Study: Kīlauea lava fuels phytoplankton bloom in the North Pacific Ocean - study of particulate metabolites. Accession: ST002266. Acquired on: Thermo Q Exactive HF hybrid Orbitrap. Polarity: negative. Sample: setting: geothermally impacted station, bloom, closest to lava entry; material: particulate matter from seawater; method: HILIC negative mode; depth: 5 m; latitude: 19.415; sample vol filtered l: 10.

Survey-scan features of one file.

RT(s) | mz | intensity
317 | 82.0399 | 2.1e5
317 | 306.7690 | 1.2e5
317 | 440.8061 | 1.1e5
317 | 362.7151 | 8.0e4
318 | 325.1847 | 6.9e4
319 | 251.8227 | 1.2e5
319 | 61.0022 | 2.3e5
320 | 152.0378 | 1.1e5
321 | 61.0268 | 1.9e5
321 | 60.9796 | 1.2e5
321 | 61.9980 | 1.2e5
321 | 233.1545 | 8.2e4
322 | 235.9537 | 2.9e5
322 | 251.0321 | 2.2e5
322 | 313.9315 | 1.1e5
322 | 437.8033 | 7.5e4
323 | 223.8724 | 1.1e5
323 | 250.8918 | 1.0e5
324 | 87.0076 | 6.5e4
325 | 248.8938 | 2.0e5
325 | 62.9843 | 1.3e5
325 | 61.0099 | 1.1e5
325 | 115.9386 | 6.3e4
326 | 61.0359 | 1.8e5
326 | 61.0094 | 1.4e5
326 | 161.9129 | 1.0e5
326 | 63.9995 | 9.3e4
326 | 159.8861 | 8.1e4
327 | 221.8745 | 1.2e5
328 | 127.8963 | 6.4e4
329 | 63.9914 | 1.9e5
329 | 60.9568 | 1.9e5
330 | 216.8300 | 5.4e4
331 | 60.9672 | 2.6e5
332 | 92.0494 | 1.5e5
332 | 194.8681 | 9.0e4
333 | 211.2819 | 6.4e4
334 | 306.0583 | 2.2e5
334 | 227.7810 | 1.3e5
334 | 233.1546 | 6.4e4
335 | 72.9919 | 2.0e5
335 | 132.8670 | 1.2e5
336 | 137.0267 | 6.7e4
337 | 136.0395 | 1.8e5
338 | 172.0067 | 3.5e5
338 | 60.9793 | 1.1e5
338 | 98.0236 | 6.5e4
339 | 60.9672 | 2.1e5
339 | 481.1954 | 1.1e5
340 | 61.1146 | 3.2e5
340 | 250.1452 | 8.7e4
340 | 103.9979 | 5.8e4
340 | 212.1322 | 5.7e4
340 | 243.0623 | 2.8e5
340 | 61.0087 | 1.1e5
340 | 89.0233 | 9.9e4
341 | 61.0036 | 1.3e5
341 | 226.1084 | 9.0e4
341 | 238.1088 | 8.6e4
341 | 437.8032 | 6.4e4
342 | 279.0394 | 1.9e5
342 | 61.0092 | 1.2e5
342 | 260.1296 | 7.6e4
342 | 281.0364 | 6.7e4
343 | 228.0701 | 6.7e4
344 | 328.9062 | 1.1e5
344 | 115.9386 | 6.4e4
345 | 61.0267 | 1.8e5
345 | 152.0345 | 1.3e5
345 | 194.8682 | 1.2e5
345 | 60.8719 | 8.6e4
345 | 340.9077 | 6.9e4
345 | 136.1026 | 6.5e4
346 | 135.0967 | 2.5e5
346 | 60.9741 | 1.2e5
346 | 206.1630 | 7.9e4
347 | 473.2834 | 1.1e5
347 | 127.8963 | 5.8e4
348 | 61.1146 | 3.5e5
348 | 180.0936 | 3.0e5
348 | 390.1760 | 2.0e5
349 | 129.0912 | 6.3e4
349 | 117.0184 | 6.2e4
350 | 210.0707 | 1.6e5
350 | 82.9530 | 7.5e4
350 | 74.9921 | 7.4e4
351 | 61.0170 | 3.1e5
351 | 60.9672 | 1.6e5
351 | 391.1808 | 1.2e5
351 | 166.0173 | 1.2e5
352 | 148.1123 | 6.1e4
352 | 178.0806 | 1.7e5
352 | 381.0072 | 9.2e4
353 | 60.9475 | 1.7e5
353 | 325.1847 | 5.3e4
354 | 117.9277 | 2.8e5
354 | 214.0798 | 2.7e5
354 | 194.8681 | 9.4e4
354 | 140.0707 | 7.7e4
354 | 281.2490 | 7.7e4
355 | 235.9537 | 1.3e5
355 | 240.8709 | 8.8e4
356 | 61.0096 | 1.3e5
357 | 61.0270 | 2.0e5
357 | 233.1547 | 8.3e4
358 | 228.0701 | 9.4e4
358 | 311.1691 | 9.1e4
359 | 340.9085 | 6.8e4
360 | 135.9442 | 2.6e5
360 | 101.0233 | 6.6e4
361 | 227.7827 | 1.2e5
361 | 208.9344 | 1.2e5
362 | 220.9980 | 1.5e5
362 | 226.1085 | 9.1e4
362 | 250.1452 | 8.1e4
363 | 61.0043 | 1.2e5
363 | 128.0343 | 6.1e4
364 | 310.9026 | 1.2e5
365 | 118.9259 | 1.0e5
365 | 215.0921 | 8.2e4
366 | 265.1484 | 1.1e5
367 | 60.9670 | 2.8e5
368 | 132.8669 | 9.1e4
368 | 136.9359 | 7.3e4
371 | 232.9247 | 2.8e5
371 | 60.9797 | 1.4e5
371 | 134.9722 | 5.7e4
372 | 292.8920 | 1.7e5
372 | 366.0358 | 1.6e5
372 | 60.9475 | 1.6e5
372 | 87.0076 | 6.6e4
374 | 164.0710 | 1.7e5
374 | 272.8838 | 1.4e5
374 | 172.1213 | 1.1e5
374 | 343.0638 | 6.8e4
374 | 240.1436 | 4.7e4
374 | 100.9846 | 4.5e4
375 | 194.9396 | 1.9e5
375 | 60.9740 | 1.3e5
375 | 325.1849 | 7.9e4
376 | 61.0359 | 1.4e5
376 | 103.9978 | 7.0e4
377 | 60.9567 | 2.2e5
378 | 281.2487 | 8.3e4
378 | 311.1691 | 6.3e4
380 | 61.0269 | 1.8e5
380 | 340.9084 | 7.0e4
381 | 164.0347 | 1.3e5
381 | 60.9743 | 1.2e5
381 | 134.9722 | 8.6e4
382 | 60.9672 | 2.5e5
382 | 61.0089 | 1.0e5
384 | 411.0901 | 1.6e5
384 | 124.9904 | 7.2e4
384 | 430.8358 | 6.9e4
385 | 268.9464 | 1.9e5
385 | 306.0692 | 1.8e5
385 | 96.9838 | 1.2e5
385 | 233.1546 | 6.9e4
385 | 129.0912 | 6.7e4
386 | 132.8670 | 1.5e5
387 | 346.9239 | 1.1e5
387 | 60.9797 | 1.1e5
388 | 95.9831 | 2.3e5
389 | 226.1085 | 8.8e4
390 | 93.0335 | 3.3e5
390 | 107.0352 | 9.2e4
390 | 238.8701 | 8.1e4
390 | 250.1452 | 7.1e4
390 | 174.9616 | 5.6e4
391 | 199.1700 | 1.1e5
393 | 141.0006 | 1.8e5
394 | 228.0701 | 1.1e5
394 | 115.0390 | 9.9e4
394 | 340.9080 | 8.3e4
395 | 87.0440 | 3.3e5
395 | 210.0594 | 3.0e5
395 | 211.2820 | 7.7e4
396 | 79.9562 | 3.6e5
396 | 61.0269 | 2.0e5
396 | 61.0096 | 1.3e5
396 | 227.7846 | 1.0e5
396 | 98.0236 | 9.1e4
396 | 284.0246 | 9.0e4
396 | 238.1087 | 9.7e4
396 | 134.8641 | 8.6e4
396 | 222.9697 | 6.4e4
397 | 158.0075 | 1.8e5
398 | 103.9979 | 6.9e4
399 | 239.1402 | 3.1e5
399 | 60.9672 | 2.4e5
399 | 206.1629 | 7.9e4
399 | 156.0658 | 7.3e4
401 | 165.0397 | 8.3e4
401 | 239.1130 | 5.7e4
401 | 212.1330 | 5.5e4
402 | 437.0873 | 1.0e5
403 | 148.1123 | 7.5e4
404 | 237.8714 | 7.6e4
404 | 87.0076 | 7.1e4
404 | 284.0246 | 6.4e4
406 | 214.0804 | 2.5e5
406 | 73.0283 | 2.1e5
406 | 60.9738 | 1.6e5
406 | 61.0097 | 1.1e5
406 | 101.0233 | 1.0e5
406 | 283.6295 | 8.9e4
406 | 107.0492 | 6.0e4
406 | 125.8991 | 2.3e5
406 | 60.9571 | 1.5e5
406 | 137.0266 | 6.3e4
407 | 61.0359 | 1.3e5
407 | 233.1546 | 7.4e4
408 | 107.0352 | 1.5e5
408 | 61.0039 | 1.4e5
408 | 109.0397 | 1.3e5
409 | 473.2836 | 9.9e4
410 | 362.0025 | 7.2e4
411 | 250.1451 | 7.6e4
411 | 281.2489 | 6.3e4
413 | 228.0701 | 7.8e4
414 | 206.0466 | 1.5e5
415 | 96.9590 | 2.1e5
415 | 170.0817 | 8.4e4
416 | 152.0015 | 2.0e5
416 | 127.8963 | 9.3e4
416 | 157.0502 | 7.4e4
416 | 182.0487 | 5.7e4
417 | 60.8698 | 3.2e5
417 | 60.9781 | 1.2e5
417 | 134.8644 | 6.7e4
418 | 110.0349 | 7.4e4
420 | 61.0274 | 1.4e5
420 | 355.0985 | 1.0e5
420 | 239.1130 | 5.8e4
421 | 117.0184 | 5.0e4
423 | 120.0557 | 1.4e5
423 | 60.9743 | 9.3e4
424 | 100.9846 | 4.8e4
425 | 87.0440 | 3.1e5
425 | 210.9317 | 4.7e4
426 | 124.9904 | 9.0e4
426 | 137.0266 | 6.7e4
427 | 130.0864 | 2.1e5
427 | 61.0092 | 9.1e4
427 | 134.9596 | 5.7e4
428 | 155.9462 | 2.0e5
428 | 82.9530 | 9.8e4
428 | 192.9109 | 6.1e4
429 | 292.8920 | 1.9e5
429 | 234.8723 | 9.4e4
429 | 103.9979 | 7.7e4
430 | 134.9722 | 7.6e4
430 | 188.0925 | 6.7e4
430 | 129.0911 | 5.7e4
430 | 61.0168 | 3.1e5
430 | 232.9248 | 3.0e5
432 | 195.9055 | 1.8e5
432 | 310.9027 | 1.1e5
432 | 87.0076 | 7.7e4
432 | 212.8724 | 6.6e4
433 | 235.9538 | 1.1e5
433 | 336.3279 | 1.1e5
433 | 60.9740 | 1.0e5
433 | 176.8429 | 5.8e4
434 | 256.0863 | 1.6e5
434 | 411.0905 | 1.2e5
434 | 229.1444 | 1.2e5
434 | 311.1691 | 7.4e4
435 | 98.0237 | 7.9e4
437 | 180.0522 | 9.9e4
437 | 71.0126 | 7.8e4
438 | 164.0346 | 2.2e5
438 | 343.0641 | 1.1e5
438 | 233.1546 | 8.4e4
438 | 265.1485 | 5.2e4
439 | 77.9685 | 1.7e5
439 | 226.1087 | 8.3e4
439 | 103.9979 | 5.9e4
440 | 237.8715 | 1.1e5
440 | 187.0610 | 6.9e4
441 | 170.1011 | 8.8e4
441 | 96.9764 | 3.4e5
441 | 215.1286 | 1.3e5
441 | 120.0445 | 8.8e4
442 | 109.0397 | 3.5e5
442 | 91.0290 | 2.5e5
442 | 161.0448 | 2.0e5
443 | 473.2838 | 7.4e4
443 | 169.8489 | 5.3e4
443 | 221.1544 | 5.1e4
444 | 61.0018 | 2.6e5
444 | 215.0922 | 1.0e5
444 | 61.0367 | 8.0e4
444 | 98.0237 | 7.0e4
445 | 178.0716 | 2.9e5
445 | 178.0365 | 9.2e4
445 | 250.1450 | 8.7e4
445 | 117.0183 | 4.4e4
446 | 238.1280 | 2.4e5
446 | 238.8701 | 8.6e4
447 | 156.0660 | 9.2e4
447 | 118.0500 | 6.2e4
447 | 117.0910 | 6.0e4
448 | 226.1084 | 1.0e5
448 | 88.0392 | 7.9e4
448 | 238.1088 | 7.8e4
448 | 211.2821 | 6.9e4
449 | 130.0864 | 1.7e5
449 | 265.1484 | 1.2e5
449 | 115.0391 | 7.9e4
450 | 78.9657 | 1.6e5
451 | 131.0835 | 3.2e5
451 | 159.0768 | 1.5e5
452 | 206.1631 | 9.4e4
452 | 137.0262 | 7.8e4
452 | 135.0290 | 2.0e5
452 | 266.0899 | 8.6e4
453 | 129.0911 | 6.4e4
454 | 60.9567 | 2.4e5
454 | 162.0415 | 2.2e5
455 | 165.0399 | 9.4e4
456 | 61.0021 | 3.0e5
456 | 60.9575 | 1.7e5
456 | 199.1700 | 9.2e4
457 | 346.8723 | 2.8e5
457 | 61.0367 | 8.9e4
458 | 60.9475 | 2.3e5
458 | 61.0270 | 2.1e5
458 | 314.0357 | 8.3e4
459 | 214.0811 | 2.6e5
459 | 61.0359 | 2.4e5
459 | 125.9898 | 1.8e5
459 | 122.9748 | 1.2e5
460 | 168.0495 | 2.8e5
460 | 151.0618 | 2.4e5
460 | 336.0799 | 2.2e5
460 | 272.9725 | 1.8e5
460 | 99.9247 | 1.2e5
460 | 233.1546 | 6.9e4
461 | 95.9831 | 2.3e5
461 | 328.9063 | 1.5e5
461 | 227.7770 | 1.4e5
462 | 60.9666 | 3.3e5
462 | 101.0597 | 2.1e5
462 | 302.0009 | 1.7e5
462 | 81.9520 | 7.9e4
463 | 137.9397 | 7.9e4
464 | 237.8715 | 9.6e4
465 | 74.9926 | 2.2e5
466 | 206.1629 | 6.7e4
466 | 235.1214 | 6.5e4
467 | 240.0225 | 1.1e5
467 | 268.0713 | 8.9e4
467 | 330.9043 | 8.7e4
468 | 109.0397 | 2.0e5
468 | 227.7791 | 1.6e5
468 | 165.0398 | 1.0e5
469 | 125.8991 | 2.4e5
469 | 61.0094 | 1.2e5
469 | 310.9026 | 9.7e4
469 | 165.0187 | 7.3e4
470 | 227.2015 | 1.0e5
470 | 272.8838 | 9.7e4
471 | 60.9570 | 2.0e5
471 | 376.9346 | 1.8e5
471 | 212.8723 | 6.7e4
472 | 128.9929 | 1.3e5
472 | 109.0049 | 9.5e4
473 | 139.0157 | 3.3e5
474 | 267.0740 | 3.1e5
474 | 211.2819 | 7.8e4
475 | 83.0240 | 3.5e5
475 | 105.9349 | 2.9e5
475 | 355.0984 | 9.9e4
476 | 102.0550 | 1.4e5
478 | 214.0802 | 2.8e5
478 | 136.0395 | 2.2e5
478 | 60.9740 | 1.5e5
478 | 283.6296 | 9.1e4
478 | 206.1630 | 8.3e4
478 | 117.0911 | 7.0e4
479 | 61.0271 | 2.5e5
479 | 61.0367 | 9.1e4
479 | 137.9396 | 7.7e4
479 | 154.0502 | 6.5e4
480 | 61.0038 | 1.4e5
480 | 171.1384 | 7.0e4
480 | 108.9865 | 6.3e4
480 | 419.8372 | 6.2e4
481 | 203.0825 | 1.1e5
481 | 103.9979 | 8.4e4
481 | 199.1701 | 6.3e4
481 | 212.8722 | 6.1e4
482 | 107.0352 | 2.0e5
483 | 338.9099 | 1.3e5
483 | 196.8664 | 1.2e5
484 | 235.9538 | 1.3e5
484 | 206.1014 | 1.1e5
485 | 330.9048 | 7.4e4
